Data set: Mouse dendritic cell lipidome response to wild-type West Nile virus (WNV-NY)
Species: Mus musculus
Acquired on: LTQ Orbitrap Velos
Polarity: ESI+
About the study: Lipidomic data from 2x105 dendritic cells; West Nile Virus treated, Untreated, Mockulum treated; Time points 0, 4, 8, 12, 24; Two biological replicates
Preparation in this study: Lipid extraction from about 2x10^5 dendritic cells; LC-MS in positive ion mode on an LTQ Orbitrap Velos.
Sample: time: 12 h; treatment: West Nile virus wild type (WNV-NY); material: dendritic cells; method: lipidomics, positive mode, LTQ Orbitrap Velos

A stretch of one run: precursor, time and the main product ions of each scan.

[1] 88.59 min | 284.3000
MZ: 97.1103; 109.1351; 114.1246; 127.1615; 136.1612; 152.1359; 156.1695; 158.1801; 163.1766; 164.2138; 168.1628; 170.1571; 172.1880; 186.2367; 214.2190; 228.2389; 249.2607; 256.3131; 266.2848; 267.2535; 267.9065
Height: 3; 2; 2; 2; 2; 2; 3; 17; 2; 2; 3; 3; 3; 3; 3; 5; 61; 15; 38; 100; 6

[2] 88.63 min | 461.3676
MZ: 83.0757; 113.1239; 141.0624; 148.9480; 155.0502; 166.9942; 289.2035; 301.1427; 303.0861; 303.8542; 307.1972; 321.1513; 399.3151; 401.3793; 405.3284; 417.1028; 433.3213; 443.4516; 444.3139
Height: 9; 5; 68; 10; 70; 2; 100; 3; 74; 4; 53; 48; 3; 5; 6; 4; 2; 11; 3

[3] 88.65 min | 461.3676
MZ: 85.0940; 99.0856; 113.1398; 141.1264; 148.9498; 155.1296; 167.0680; 195.2439; 239.1592; 287.8947; 289.1304; 301.0096; 303.1128; 307.2289; 321.2227; 372.0791; 373.3044; 387.3264; 443.3922; 444.3123; 451.7739
Height: 30; 37; 4; 59; 9; 56; 4; 5; 2; 4; 100; 3; 63; 45; 33; 2; 3; 2; 16; 4; 2

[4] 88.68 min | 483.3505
MZ: 113.0881; 171.0175; 177.0292; 192.0855; 199.9825; 213.1323; 222.1999; 223.9832; 227.2017; 231.1467; 284.1974; 295.1788; 309.2466; 312.2391; 325.1200; 329.2422; 331.1427; 343.2213; 351.2434; 353.2602; 355.2285; 362.8797; 369.2118; 393.3260; 395.1981; 409.3007; 423.2596; 427.1437; 437.3045; 439.2269; 440.2419; 441.3347; 447.2385; 465.3379; 466.3188; 474.8610
Height: 9; 8; 8; 5; 6; 6; 8; 10; 25; 10; 9; 7; 15; 8; 5; 64; 6; 66; 9; 6; 8; 10; 9; 7; 7; 9; 39; 9; 23; 15; 7; 30; 9; 100; 68; 11

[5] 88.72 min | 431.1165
MZ: 98.9853; 150.9012; 183.1700; 185.8093; 195.0372; 208.9551; 210.9527; 237.0863; 242.2626; 255.8062; 311.2974; 316.9304; 361.0301; 413.0813
Height: 100; 3; 4; 3; 5; 20; 7; 5; 4; 4; 8; 18; 10; 60

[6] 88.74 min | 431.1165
MZ: 109.0061; 125.1253; 141.1501; 163.0065; 197.1072; 207.2266; 208.1750; 208.9815; 223.0477; 237.0912; 255.1849; 271.2121; 275.0976; 277.2314; 298.3070; 318.8850; 320.8392; 321.7835; 327.2173; 343.0231; 354.2722; 355.2874; 371.1928; 375.1103; 387.3418; 412.3350; 413.1633; 414.3000
Height: 2; 5; 4; 2; 4; 2; 2; 13; 3; 72; 2; 4; 3; 3; 2; 52; 100; 5; 2; 18; 2; 2; 9; 54; 3; 6; 73; 21

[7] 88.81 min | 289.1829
MZ: 106.0876; 116.9098; 121.0295; 125.0005; 130.9502; 144.9413; 148.0001; 172.9730; 174.9158; 174.9736; 224.9662; 229.0361; 235.0477; 248.9811; 271.1711; 271.2122; 277.1093
Height: 11; 15; 13; 10; 7; 13; 6; 100; 74; 8; 10; 27; 7; 7; 10; 8; 7

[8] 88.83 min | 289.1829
MZ: 88.0506; 106.1026; 107.1252; 135.0056; 163.1168; 166.1900; 169.0153; 183.0888; 207.2609; 215.1372; 219.1453; 219.9281; 221.1465; 225.0474; 226.2351; 228.2450; 228.9601; 230.1812; 231.0724; 233.2250; 242.9878; 244.0907; 247.1830; 253.1758; 261.1411; 271.2244; 272.2477
Height: 8; 8; 7; 4; 9; 3; 7; 8; 13; 9; 6; 5; 4; 13; 4; 22; 100; 5; 6; 4; 12; 4; 13; 10; 5; 72; 25

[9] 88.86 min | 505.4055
MZ: 121.1011; 133.1112; 169.1333; 202.0979; 235.1651; 255.1662; 281.1204; 283.2651; 311.0959; 331.2086; 333.0727; 367.2951; 417.1123; 419.1331; 428.2731; 431.1710; 433.3963; 434.7394; 443.2130; 445.2123; 446.0995; 447.3926; 469.3390; 478.3630; 487.3336; 488.3130; 496.8166
Height: 2; 3; 2; 2; 9; 6; 2; 2; 4; 2; 2; 2; 5; 2; 3; 2; 4; 3; 4; 6; 9; 3; 5; 6; 32; 100; 14

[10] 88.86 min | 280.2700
MZ: 95.0866; 97.1023; 100.0769; 109.1024; 111.1182; 114.0926; 121.1025; 123.1181; 128.1084; 133.1026; 135.1182; 137.1340; 139.1133; 142.1241; 147.1186; 149.1341; 151.1498; 153.1291; 156.1401; 161.1342; 163.1499; 165.1289; 165.1656; 167.1448; 170.1559; 175.1498; 179.1449; 179.1814; 184.1716; 189.1658; 198.1874; 210.1877; 221.2288; 245.2291; 263.2398; 280.2667
Height: 6; 3; 2; 7; 2; 5; 3; 6; 5; 2; 4; 3; 2; 4; 3; 4; 4; 1; 3; 3; 4; 1; 5; 2; 3; 3; 1; 4; 3; 2; 3; 1; 2; 34; 57; 100

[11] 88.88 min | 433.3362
MZ: 98.9852; 108.0945; 147.1181; 149.0248; 210.9516; 239.0061; 245.0022; 321.0309; 356.0067; 377.0951; 378.1014; 412.6983
Height: 58; 4; 11; 100; 9; 4; 12; 10; 5; 11; 4; 4

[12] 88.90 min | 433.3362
MZ: 85.1051; 127.0518; 141.1148; 148.9856; 166.9671; 208.9699; 210.9481; 223.0349; 253.2516; 274.0989; 275.1559; 275.9394; 279.2477; 289.0122; 293.0591; 295.2175; 307.2447; 308.1496; 318.9115; 320.9400; 321.8884; 322.9473; 323.9520; 335.2743; 370.1422; 371.3504; 373.2121; 375.2918; 377.1506; 397.3280; 414.2591; 415.2698; 416.2318
Height: 55; 75; 83; 31; 2; 6; 3; 2; 2; 13; 89; 4; 4; 100; 40; 2; 37; 2; 6; 40; 4; 31; 7; 4; 2; 2; 3; 4; 16; 4; 4; 14; 25

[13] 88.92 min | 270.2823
MZ: 153.1774; 158.0839; 159.1957; 181.9955; 209.1373; 210.1416; 223.9958; 226.2536; 234.2132; 252.1223; 253.1508
Height: 2; 100; 4; 2; 4; 5; 2; 3; 3; 22; 15

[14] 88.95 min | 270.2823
MZ: 125.0916; 142.1437; 152.1204; 158.1306; 181.0907; 207.7678; 210.1246; 212.0335; 213.1335; 226.0827; 234.8287; 242.1632; 243.1597; 252.2593; 253.2040
Height: 3; 2; 4; 100; 3; 3; 8; 3; 2; 3; 9; 2; 2; 29; 10

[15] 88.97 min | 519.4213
MZ: 111.0903; 185.1885; 193.1082; 205.1786; 213.1293; 219.1996; 235.2524; 251.2357; 253.1696; 267.2240; 268.9894; 283.1949; 311.2141; 331.1609; 339.0108; 347.3058; 391.3086; 403.4904; 409.3080; 435.2464; 437.5240; 445.2950; 459.4784; 460.3576; 461.4266; 467.4805; 474.4076; 475.5290; 476.4619; 477.5450; 484.1327; 489.5427; 501.5096; 502.5885; 503.3919; 510.9898
Height: 8; 8; 18; 9; 7; 9; 9; 7; 8; 7; 12; 14; 35; 13; 15; 10; 10; 19; 11; 10; 6; 16; 17; 22; 10; 10; 20; 10; 7; 14; 20; 6; 100; 41; 34; 7

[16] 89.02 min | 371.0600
MZ: 128.9733; 146.9781; 160.9905; 194.9369; 237.0955; 241.1979; 259.1099; 269.0251; 295.0064; 310.9355; 313.0791; 328.9577; 353.0535; 355.0901
Height: 4; 4; 2; 21; 2; 3; 12; 3; 10; 9; 2; 100; 16; 11

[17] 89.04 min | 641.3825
MZ: 195.0320; 203.2560; 219.2761; 267.2642; 311.2126; 345.3683; 351.2599; 357.2875; 359.0746; 368.4462; 375.3471; 389.2870; 441.4624; 467.3389; 469.4000; 477.4296; 492.0345; 495.3527; 528.3301; 565.4326; 567.4217; 578.7281; 580.4788; 581.4530; 583.5587; 584.4315; 585.2526; 594.1095; 594.7952; 598.8350; 605.4373; 606.8615; 611.5764; 623.6362; 624.5453; 632.1990
Height: 56; 11; 9; 11; 8; 10; 7; 17; 10; 9; 12; 17; 11; 10; 13; 15; 9; 13; 22; 9; 9; 20; 8; 29; 17; 8; 22; 9; 9; 11; 30; 9; 10; 100; 52; 16

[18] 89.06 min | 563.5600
MZ: 175.0960; 177.0917; 209.1338; 219.1963; 223.2623; 233.1273; 237.1818; 239.1613; 247.2684; 247.9324; 253.1926; 255.2210; 265.2523; 269.2952; 281.3148; 282.2840; 283.0358; 293.2140; 313.3104; 327.1860; 341.2142; 405.1672; 417.4521; 423.1707; 449.4284; 503.4212; 504.2640; 505.5273; 506.4189; 507.4726; 509.6524; 513.7498; 535.5421; 545.4507; 546.2178; 547.0481
Height: 9; 7; 13; 18; 9; 10; 50; 14; 7; 11; 7; 27; 17; 17; 19; 100; 14; 53; 15; 23; 7; 7; 5; 6; 8; 21; 10; 8; 6; 40; 12; 6; 6; 75; 21; 42

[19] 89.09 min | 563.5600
MZ: 123.1531; 163.1579; 195.1478; 209.1674; 233.1622; 237.1310; 247.2920; 251.2345; 253.2505; 255.1394; 265.2464; 269.2666; 281.1985; 282.2108; 283.2031; 293.2069; 299.2946; 311.2696; 313.3670; 321.2732; 327.3362; 341.2073; 349.3571; 357.2105; 379.1987; 423.1343; 464.5045; 475.1226; 492.1526; 501.5436; 503.3121; 504.2856; 507.5182; 517.4739; 545.5225; 546.9560
Height: 7; 5; 5; 6; 11; 37; 6; 5; 8; 17; 11; 7; 20; 100; 11; 53; 18; 6; 16; 5; 17; 6; 5; 10; 6; 9; 6; 17; 7; 7; 22; 13; 31; 7; 60; 48

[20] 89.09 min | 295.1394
MZ: 95.0869; 116.9693; 122.9102; 124.1061; 149.1344; 163.1474; 164.1320; 178.9751; 180.9174; 190.0972; 192.8981; 230.8250; 235.0369; 277.2079
Height: 21; 99; 17; 16; 25; 15; 17; 80; 100; 16; 20; 15; 23; 17

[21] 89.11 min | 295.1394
MZ: 111.1008; 121.1076; 123.1520; 125.1619; 137.0252; 140.1439; 140.9806; 157.0875; 159.0262; 164.1064; 167.1979; 191.1906; 199.1832; 205.0821; 207.1329; 209.1115; 225.1765; 231.2750; 235.1226; 237.1159; 239.1819; 249.3130; 250.1738; 251.2730; 252.1957; 253.2966; 257.1362; 259.2996; 260.1994; 265.0131; 267.0187; 268.2578; 277.2755; 278.2773
Height: 4; 6; 7; 3; 6; 3; 3; 6; 6; 3; 4; 5; 5; 3; 22; 4; 6; 7; 60; 37; 25; 3; 11; 8; 4; 30; 2; 10; 7; 3; 2; 2; 100; 30

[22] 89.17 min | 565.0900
MZ: 215.1781; 225.1420; 239.2133; 241.2260; 243.2277; 271.2480; 281.2155; 282.2753; 284.3197; 309.3220; 310.3755; 327.3391; 335.1870; 371.1280; 377.1172; 425.2095; 453.1458; 493.8607; 505.3839; 507.6864; 509.1443; 509.7757; 529.4479; 542.9781; 546.9346; 547.8362; 548.8542
Height: 3; 4; 3; 6; 3; 10; 16; 3; 2; 15; 3; 10; 17; 75; 3; 2; 4; 4; 5; 2; 100; 4; 6; 2; 10; 17; 7

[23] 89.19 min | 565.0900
MZ: 137.0743; 154.9874; 215.1469; 241.2748; 255.1111; 271.2142; 279.1445; 281.2910; 282.2797; 299.3183; 300.2432; 309.3122; 310.2219; 313.0138; 323.2326; 328.9728; 335.1595; 371.0669; 385.3168; 435.3822; 453.3771; 460.4155; 503.3843; 504.6110; 505.4293; 506.5185; 509.1765; 546.4467; 547.5474; 548.4525
Height: 3; 2; 5; 6; 3; 11; 7; 15; 11; 4; 2; 21; 3; 2; 3; 3; 23; 59; 3; 2; 14; 3; 4; 3; 3; 5; 100; 11; 31; 11

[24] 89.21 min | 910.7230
MZ: 445.2656; 474.2386; 487.5366; 518.4298; 551.6199; 556.5212; 593.5509; 610.3303; 633.5343; 636.8102; 650.5715; 652.2806; 664.3999; 823.9149; 833.7899; 878.8319; 893.7415
Height: 38; 37; 80; 38; 39; 44; 61; 38; 39; 38; 67; 34; 100; 31; 31; 91; 31

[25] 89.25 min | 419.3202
MZ: 98.9122; 107.0007; 113.0987; 123.0259; 127.0500; 141.1521; 148.9330; 152.1093; 166.9971; 195.1833; 211.0070; 222.9550; 235.0833; 252.1678; 261.1788; 271.1086; 275.1139; 279.2263; 286.9991; 289.1529; 293.1922; 307.1237; 309.1027; 331.1803; 341.7008; 345.1756; 359.1352; 360.6733; 362.3587; 363.0726; 374.1818; 377.3214; 378.2523; 383.2710; 401.2349; 402.1750
Height: 4; 3; 3; 3; 45; 22; 27; 3; 6; 6; 4; 4; 5; 7; 23; 13; 100; 5; 5; 28; 28; 9; 3; 4; 5; 14; 11; 4; 3; 10; 5; 5; 5; 6; 26; 28

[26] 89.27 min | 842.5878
MZ: 184.0508; 419.2455; 424.8903; 440.3786; 461.8844; 508.6771; 511.3127; 521.3407; 541.4403; 556.4153; 557.3632; 559.6444; 563.6887; 566.6821; 581.0983; 585.6694; 586.6193; 588.7979; 599.6245; 617.4082; 636.2418; 669.7806; 673.2220; 694.8025; 705.4668; 717.5146; 728.6014; 753.8407; 765.5607; 766.4427; 769.7837; 782.2395; 795.6906; 807.5078; 823.8728; 824.7720
Height: 36; 14; 18; 12; 20; 11; 18; 28; 10; 16; 20; 22; 42; 14; 31; 27; 24; 39; 18; 11; 19; 21; 18; 11; 11; 15; 13; 13; 51; 27; 13; 20; 37; 37; 100; 42

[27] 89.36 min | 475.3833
MZ: 85.0936; 99.1275; 141.1842; 155.1201; 163.0870; 169.2053; 197.1414; 227.0872; 237.0566; 238.1489; 239.0648; 275.2599; 289.1624; 303.1975; 307.1229; 313.1251; 317.2392; 321.1895; 333.1173; 335.1789; 339.2152; 343.1428; 344.3488; 363.3787; 377.3347; 387.3790; 412.1128; 415.3183; 419.2240; 431.3841; 434.0904; 443.4877; 445.8192; 448.4955; 457.3411; 458.3768
Height: 11; 29; 57; 24; 9; 15; 14; 13; 18; 25; 19; 19; 64; 50; 21; 11; 17; 55; 13; 29; 11; 12; 11; 14; 13; 17; 10; 44; 10; 12; 10; 12; 11; 9; 100; 22

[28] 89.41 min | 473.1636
MZ: 116.9691; 120.9281; 150.9026; 195.0379; 212.8427; 237.0857; 297.9918; 331.7397; 407.7346; 409.9155; 450.5519
Height: 23; 6; 7; 100; 6; 43; 5; 6; 6; 6; 8

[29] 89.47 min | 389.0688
MZ: 108.0223; 121.0042; 137.0270; 149.0348; 169.1458; 173.1788; 177.1843; 216.0197; 220.1425; 239.1936; 255.1274; 262.1948; 267.1951; 268.3107; 271.3038; 275.2769; 277.2715; 280.2821; 281.0631; 293.3460; 301.1240; 308.0649; 313.1200; 315.3611; 329.2112; 330.2903; 331.2427; 333.1427; 345.9870; 347.2161; 362.4409; 369.1482; 371.0827; 372.3228
Height: 5; 2; 7; 4; 3; 4; 2; 2; 4; 5; 7; 7; 3; 3; 3; 5; 7; 4; 5; 4; 4; 3; 4; 14; 12; 4; 5; 17; 10; 9; 2; 5; 100; 64

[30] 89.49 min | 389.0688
MZ: 105.1259; 121.8741; 123.0575; 131.1664; 137.1145; 159.0702; 165.2088; 182.9904; 184.1361; 184.9696; 227.1048; 229.0284; 233.2041; 251.1504; 262.1706; 267.2578; 271.3284; 273.2790; 280.0101; 284.1671; 289.2482; 304.3492; 305.2371; 311.2150; 318.0909; 329.2860; 333.2922; 341.1146; 343.2485; 345.3398; 346.2791; 352.1957; 361.2349; 370.3694; 371.2213; 372.2533
Height: 10; 10; 4; 8; 13; 3; 3; 3; 7; 4; 4; 6; 10; 5; 4; 4; 3; 5; 4; 4; 3; 16; 4; 5; 7; 6; 6; 4; 7; 5; 10; 6; 4; 12; 100; 68

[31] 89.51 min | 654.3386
MZ: 383.3837; 395.4581; 430.9429; 594.5089; 596.4911; 598.4753; 614.4588; 635.8986; 636.7228; 637.3942; 638.1154
Height: 2; 2; 2; 3; 5; 3; 4; 5; 8; 100; 5

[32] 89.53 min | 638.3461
MZ: 337.0271; 393.0901; 394.0947; 470.1248; 525.1845; 526.1880; 581.2466; 582.2513
Height: 4; 9; 6; 2; 8; 28; 13; 100

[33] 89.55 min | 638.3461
MZ: 526.1505; 581.2609; 582.2845; 583.2900; 620.6174; 621.4299
Height: 3; 15; 100; 7; 3; 14

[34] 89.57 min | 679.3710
MZ: 184.0849; 226.1667; 265.1893; 275.2417; 287.1107; 411.2931; 445.3031; 447.2698; 471.3228; 474.2723; 489.2691; 491.4494; 520.4176; 521.3162; 523.5387; 529.2819; 533.3967; 535.5891; 557.5690; 569.4493; 577.6005; 591.1054; 599.1844; 607.5337; 615.6792; 619.3643; 621.3002; 623.3611; 637.6124; 644.3215; 645.5889; 647.3256; 660.7984; 661.6688; 662.4827; 663.3444
Height: 12; 8; 8; 8; 14; 9; 12; 8; 18; 10; 26; 24; 21; 8; 8; 12; 8; 15; 11; 12; 10; 10; 7; 8; 19; 13; 32; 19; 10; 9; 17; 13; 14; 61; 100; 17

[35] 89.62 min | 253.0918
MZ: 95.0863; 98.9853; 107.0874; 107.1190; 108.9277; 111.0813; 116.9691; 126.9381; 132.9642; 133.9149; 137.9471; 150.9569; 150.9749; 168.9857; 175.0034; 193.0050; 193.1340; 197.1185; 211.0326; 217.1158; 220.9085; 235.1110; 235.1485; 236.0848
Height: 10; 10; 6; 5; 100; 5; 82; 10; 61; 4; 5; 19; 6; 43; 7; 7; 7; 5; 24; 4; 5; 40; 8; 9

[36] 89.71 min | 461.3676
MZ: 83.1142; 99.0808; 141.1150; 149.1021; 155.1357; 167.0381; 289.0616; 302.0695; 303.1465; 307.2317; 321.2180; 376.2389; 389.3528; 401.2534; 403.3283; 415.3113; 417.2507; 419.3295; 443.4243; 444.3600
Height: 6; 36; 63; 7; 57; 4; 100; 4; 77; 36; 36; 3; 3; 6; 2; 3; 2; 3; 12; 6

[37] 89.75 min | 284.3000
MZ: 112.1231; 116.1195; 127.0795; 128.1487; 137.1171; 140.0732; 143.1478; 150.1752; 163.1690; 164.2117; 167.1621; 170.1393; 171.1887; 172.1626; 185.2117; 186.1655; 214.2105; 224.1679; 228.2179; 242.2556; 247.2167; 248.1919; 249.2099; 266.2087; 267.2563
Height: 2; 2; 3; 2; 2; 2; 2; 4; 2; 4; 2; 3; 2; 3; 3; 2; 4; 4; 3; 3; 9; 19; 60; 37; 100

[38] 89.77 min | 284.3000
MZ: 88.0655; 129.1301; 136.1277; 158.1213; 165.1669; 178.2249; 184.2212; 200.2236; 213.2456; 223.0660; 227.2878; 228.2815; 248.2376; 249.2499; 256.2773; 266.2523; 267.2968
Height: 4; 3; 2; 14; 2; 3; 2; 2; 3; 2; 2; 4; 20; 40; 12; 33; 100

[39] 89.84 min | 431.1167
MZ: 98.9853; 99.1103; 106.8519; 178.8666; 195.0372; 208.9553; 210.9527; 237.0449; 265.8439; 311.2996; 316.9294; 361.0287; 396.2793; 413.0807
Height: 100; 2; 2; 2; 5; 27; 10; 2; 2; 5; 17; 5; 2; 35

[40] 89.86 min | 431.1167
MZ: 99.0343; 178.9372; 195.0804; 209.1064; 211.0414; 215.1742; 237.0521; 247.1902; 263.0447; 278.2866; 284.9441; 287.3164; 289.3415; 291.2713; 309.2823; 311.3174; 312.3301; 313.1019; 318.9214; 320.0175; 320.9655; 341.1411; 343.1912; 371.2508; 373.3031; 375.2120; 387.1803; 395.2525; 403.2845; 412.3670; 413.2048; 414.1718
Height: 3; 3; 3; 10; 9; 3; 86; 2; 2; 3; 3; 5; 2; 3; 2; 11; 4; 2; 57; 9; 95; 3; 11; 13; 3; 37; 3; 4; 5; 13; 100; 16
